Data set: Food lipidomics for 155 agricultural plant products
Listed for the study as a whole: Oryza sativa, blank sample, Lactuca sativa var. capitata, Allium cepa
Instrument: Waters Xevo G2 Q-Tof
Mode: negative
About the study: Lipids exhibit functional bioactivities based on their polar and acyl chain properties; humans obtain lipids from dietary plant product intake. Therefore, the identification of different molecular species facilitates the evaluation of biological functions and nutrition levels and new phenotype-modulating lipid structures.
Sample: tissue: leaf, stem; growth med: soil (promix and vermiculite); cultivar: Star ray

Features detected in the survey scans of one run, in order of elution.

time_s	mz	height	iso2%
483	144.881	3.6e2	-
483	793.426	1.6e2	-
483	748.602	2.4e2	-
484	938.529	3.9e2	-
484	136.045	1.6e2	-
484	199.810	2.3e2	-
484	322.717	6.5e2	-
484	137.010	2.0e2	-
484	124.054	1.7e2	-
485	756.443	3.0e2	-
485	106.044	2.1e2	-
485	123.064	1.7e2	-
485	673.470	2.3e2	-
485	729.418	1.6e2	-
486	187.942	2.7e2	-
486	937.535	2.1e2	-
486	160.848	2.0e2	-
486	322.722	3.0e2	-
486	758.462	1.6e2	-
486	485.282	2.3e2	-
487	734.458	1.8e2	-
487	197.812	3.0e2	-
487	127.049	1.6e2	-
487	696.485	4.4e2	-
487	136.055	3.3e2	-
487	938.541	3.2e2	-
487	748.615	2.4e2	-
487	231.931	1.7e2	-
487	485.293	1.6e2	-
488	842.582	2.0e2	-
488	1133.884	2.4e2	-
488	939.535	2.2e2	-
488	670.462	2.2e2	-
488	106.045	1.8e2	-
489	870.633	2.7e2	-
489	697.475	6.0e2	-
489	783.461	2.8e2	-
489	146.966	2.1e2	-
489	125.041	1.9e2	-
489	691.435	4.6e2	-
489	758.456	2.1e2	-
490	109.040	5.7e2	-
490	139.007	1.9e2	-
490	794.441	1.6e2	-
490	322.718	3.9e2	-
490	144.884	3.4e2	-
490	107.031	2.3e2	-
491	670.451	2.6e2	-
491	124.052	4.6e2	-
491	485.284	1.6e2	-
491	1050.855	2.5e2	-
491	121.028	1.8e2	-
491	201.959	1.7e2	-
491	121.043	1.6e2	-
491	144.879	2.0e2	-
492	791.429	3.5e2	-
492	1049.854	2.2e2	-
492	106.043	1.7e2	-
492	142.879	1.6e2	-
493	691.427	2.4e2	-
493	673.479	2.1e2	-
493	769.442	1.9e2	-
493	697.476	3.7e2	-
493	195.817	3.5e2	-
493	815.400	3.2e2	-
493	219.843	2.4e2	-
494	670.443	1.7e2	-
494	144.885	2.7e2	-
494	756.445	2.2e2	-
494	871.614	1.9e2	-
494	320.718	2.6e2	-
495	199.805	2.6e2	-
495	124.053	1.7e2	-
496	691.444	3.1e2	-
496	322.707	1.7e2	-
496	322.714	3.3e2	-
497	194.083	2.8e2	-
497	870.633	2.1e2	-
497	699.489	1.6e2	-
497	793.447	1.6e2	-
497	694.458	6.6e2	-
497	670.441	2.4e2	-
497	735.461	2.7e2	-
497	123.055	2.4e2	-
498	937.537	3.8e2	-
498	691.424	2.5e2	-
498	195.810	2.2e2	-
498	791.401	2.3e2	-
498	162.841	1.9e2	-
499	697.474	4.1e2	-
499	734.464	2.0e2	-
499	670.451	2.8e2	-
499	939.534	1.9e2	-
499	697.490	2.9e2	-
499	123.062	2.3e2	-
499	748.611	1.6e2	-
499	142.883	2.8e2	-
499	106.041	2.7e2	-
499	324.714	1.9e2	-
500	563.579	5.3e2	-
500	197.808	5.2e2	-
500	320.715	2.1e2	-
500	195.813	2.0e2	-
500	692.447	2.4e2	-
500	684.638	2.2e2	-
500	951.508	2.0e2	-
500	1108.909	1.8e2	-
500	136.049	1.7e2	-
500	793.437	2.4e2	-
500	123.056	2.3e2	-
501	564.575	2.9e2	-
501	756.442	1.8e2	-
501	758.460	2.2e2	-
501	1109.902	1.9e2	-
501	669.452	6.0e2	-
502	148.053	2.2e2	-
502	780.444	1.6e2	-
502	563.572	1.9e2	-
503	197.811	4.2e2	-
503	684.644	2.9e2	-
503	769.439	1.6e2	-
503	684.630	2.1e2	-
503	734.469	2.0e2	-
503	485.285	1.9e2	-
503	756.449	1.7e2	-
504	144.884	4.6e2	-
504	952.517	2.0e2	-
504	683.634	6.3e2	-
504	318.722	2.6e2	-
504	320.718	2.4e2	-
504	195.812	2.7e2	-
504	139.008	1.8e2	-
504	691.432	3.8e2	-
504	938.521	2.4e2	-
504	199.804	2.3e2	-
504	769.426	1.6e2	-
504	699.496	1.6e2	-
505	670.450	2.8e2	-
505	120.057	2.1e2	-
505	1011.788	2.6e2	-
505	1013.799	2.3e2	-
505	322.717	2.3e2	-
505	1021.811	4.3e2	-
505	937.532	3.7e2	-
505	106.043	2.6e2	-
505	1000.803	2.3e2	-
506	697.471	3.0e2	-
506	144.882	4.0e2	-
506	320.712	2.5e2	-
506	113.000	2.1e2	-
506	123.054	2.0e2	-
506	729.424	1.8e2	-
506	758.454	1.7e2	-
506	673.484	3.3e2	-
506	136.052	2.4e2	-
506	142.883	1.9e2	-
506	221.847	1.7e2	-
507	124.053	1.6e2	-
507	148.055	1.9e2	-
507	691.434	3.5e2	-
507	197.809	3.0e2	-
507	692.427	1.7e2	-
507	1022.822	1.7e2	-
507	182.839	1.6e2	-
508	673.472	3.0e2	-
508	187.941	2.9e2	-
508	219.853	1.7e2	-
508	148.051	1.8e2	-
508	134.039	1.7e2	-
509	320.722	2.2e2	-
509	952.514	2.1e2	-
509	697.481	7.0e2	-
509	130.041	2.0e2	-
509	180.844	7.0e2	-
510	109.043	6.4e2	-
510	182.840	5.4e2	-
510	691.444	3.8e2	-
510	123.055	4.0e2	-
510	669.459	6.2e2	-
510	791.431	2.7e2	-
511	109.041	7.0e2	-
511	937.545	3.3e2	-
511	734.462	1.9e2	-
511	674.474	1.9e2	-
511	698.479	1.9e2	-
511	144.880	4.0e2	-
512	139.007	2.2e2	-
512	136.054	2.0e2	-
512	106.039	1.9e2	-
512	694.457	4.3e2	-
512	697.489	3.8e2	-
513	937.531	2.9e2	-
513	781.418	2.6e2	-
513	121.043	2.1e2	-
513	670.454	2.7e2	-
513	142.884	2.4e2	-
513	320.712	2.2e2	-
514	144.884	4.9e2	-
514	951.512	3.1e2	-
514	937.514	2.3e2	-
514	829.703	4.3e2	-
515	127.052	1.9e2	-
515	146.967	1.7e2	-
515	791.415	3.6e2	-
515	870.618	2.6e2	-
515	142.884	2.1e2	-
516	754.431	1.8e2	-
516	842.604	3.1e2	-
516	826.558	2.3e2	-
517	673.480	3.9e2	-
517	197.806	2.8e2	-
517	485.285	1.6e2	-
517	127.051	1.6e2	-
518	769.432	2.7e2	-
518	938.549	1.8e2	-
518	758.453	1.8e2	-
518	142.883	3.1e2	-
518	174.957	2.8e2	-
518	123.056	2.3e2	-
519	195.809	2.6e2	-
519	696.464	6.0e2	-
519	697.469	4.6e2	-
519	756.441	3.4e2	-
519	137.010	2.0e2	-
519	130.045	4.2e2	-
519	157.933	1.7e2	-
520	698.467	2.3e2	-
520	197.809	3.9e2	-
520	134.034	1.9e2	-
520	791.407	1.8e2	-
520	673.474	1.6e2	-
521	694.456	5.0e2	-
521	187.948	2.2e2	-
521	670.448	2.9e2	-
521	672.465	6.4e2	-
521	937.534	3.7e2	-
521	182.840	1.6e2	-
521	771.417	1.6e2	-
522	139.008	2.3e2	-
522	951.507	1.9e2	-
522	697.479	4.0e2	-
522	106.039	1.9e2	-
522	199.806	2.4e2	-
522	763.454	1.8e2	-
523	146.966	3.4e2	-
523	195.810	2.9e2	-
523	692.442	2.0e2	-
523	130.043	2.6e2	-
524	124.051	2.4e2	-
524	758.454	1.9e2	-
524	136.051	3.2e2	-
524	106.043	1.6e2	-
525	485.279	3.5e2	-
525	778.468	2.7e2	-
525	756.433	2.4e2	-
525	216.913	2.3e2	-
525	938.529	2.2e2	-
525	698.479	1.7e2	-
525	816.424	1.6e2	-
525	937.510	3.4e2	-
526	673.471	2.8e2	-
526	123.059	2.1e2	-
526	939.529	1.6e2	-
526	106.041	2.4e2	-
526	842.589	2.1e2	-
526	136.052	2.3e2	-
526	951.492	1.9e2	-
527	946.783	3.9e2	-
527	937.525	2.7e2	-
527	732.457	1.7e2	-
527	199.805	4.6e2	-
527	697.467	6.4e2	-
527	975.813	4.2e2	-
527	144.885	2.5e2	-
528	672.477	5.4e2	-
528	938.541	2.4e2	-
528	694.453	5.3e2	-
528	791.411	2.6e2	-
528	146.881	1.7e2	-
528	197.809	3.9e2	-
529	107.027	1.7e2	-
529	670.459	3.3e2	-
530	1049.847	4.0e2	-
531	697.478	4.5e2	-
531	144.882	4.9e2	-
531	127.050	2.3e2	-
531	952.495	1.9e2	-
531	137.033	3.2e2	-
531	670.453	2.6e2	-
531	160.843	2.6e2	-
531	197.806	2.5e2	-
531	1041.833	2.1e2	-
532	673.473	3.4e2	-
532	142.885	3.2e2	-
532	136.055	2.6e2	-
532	756.441	1.7e2	-
532	734.466	2.7e2	-
532	670.463	2.5e2	-
532	219.848	2.4e2	-
533	1050.874	2.3e2	-
533	729.409	2.2e2	-
533	793.432	2.3e2	-
533	320.716	2.6e2	-
533	758.456	2.8e2	-
534	670.453	4.0e2	-
534	937.532	3.4e2	-
534	134.038	1.7e2	-
534	136.050	2.0e2	-
534	729.425	3.1e2	-
534	127.052	1.5e2	-
534	106.044	1.5e2	-
535	769.441	2.3e2	-
535	811.419	1.7e2	-
535	756.436	2.6e2	-
536	195.811	3.6e2	-
536	142.884	3.1e2	-
536	322.718	1.8e2	-
536	938.540	5.1e2	-
536	697.465	2.6e2	-
536	187.941	1.7e2	-
536	197.811	2.2e2	-
536	739.467	1.6e2	-
537	792.427	2.5e2	-
537	181.940	1.6e2	-
537	757.449	2.0e2	-
537	669.449	6.5e2	-
537	937.544	4.2e2	-
537	182.838	3.0e2	-
537	770.446	1.7e2	-
537	697.474	5.6e2	-
538	197.807	3.4e2	-
538	753.420	2.4e2	-
538	691.433	3.0e2	-
538	195.814	3.9e2	-
538	123.055	2.6e2	-
538	951.494	2.2e2	-
538	124.054	3.0e2	-
538	791.426	2.8e2	-
539	199.805	2.4e2	-
539	767.413	1.9e2	-
539	134.033	1.6e2	-
539	672.458	6.0e2	-
539	146.968	2.3e2	-
539	729.424	2.2e2	-
540	322.717	3.7e2	-
540	197.812	3.9e2	-
540	756.436	2.0e2	-
541	195.811	1.5e2	-
541	144.883	4.0e2	-
541	670.449	3.2e2	-
541	698.479	2.9e2	-
542	815.411	1.9e2	-
542	139.010	1.7e2	-
542	694.459	5.6e2	-
542	199.801	2.0e2	-
542	162.840	1.7e2	-
543	758.454	2.1e2	-
543	697.473	6.8e2	-
543	938.524	3.0e2	-
543	127.052	2.9e2	-
543	123.060	1.7e2	-
544	146.882	3.0e2	-
544	134.034	1.9e2	-
544	691.438	1.7e2	-
545	696.474	4.6e2	-
545	320.720	2.0e2	-
545	938.535	5.7e2	-
545	219.845	3.0e2	-
545	951.513	3.5e2	-
546	106.042	2.0e2	-
546	144.881	4.8e2	-
546	952.518	2.7e2	-
546	322.714	2.6e2	-
547	951.538	3.0e2	-
547	669.446	6.5e2	-
547	201.964	2.2e2	-
547	791.413	1.9e2	-
547	793.432	3.9e2	-
547	106.040	2.3e2	-
547	691.427	3.0e2	-
548	694.449	6.7e2	-
548	142.883	2.5e2	-
548	136.051	2.4e2	-
548	286.756	1.8e2	-
548	673.472	3.8e2	-
548	763.446	4.4e2	-
548	146.968	2.0e2	-
548	696.461	6.3e2	-
548	142.886	2.0e2	-
549	106.042	2.4e2	-
549	672.469	6.2e2	-
549	231.933	1.9e2	-
549	959.813	1.8e2	-
549	691.441	2.9e2	-
549	939.514	2.3e2	-
550	670.458	3.9e2	-
550	139.008	2.4e2	-
550	753.404	2.3e2	-
550	136.051	1.7e2	-
550	694.463	4.5e2	-
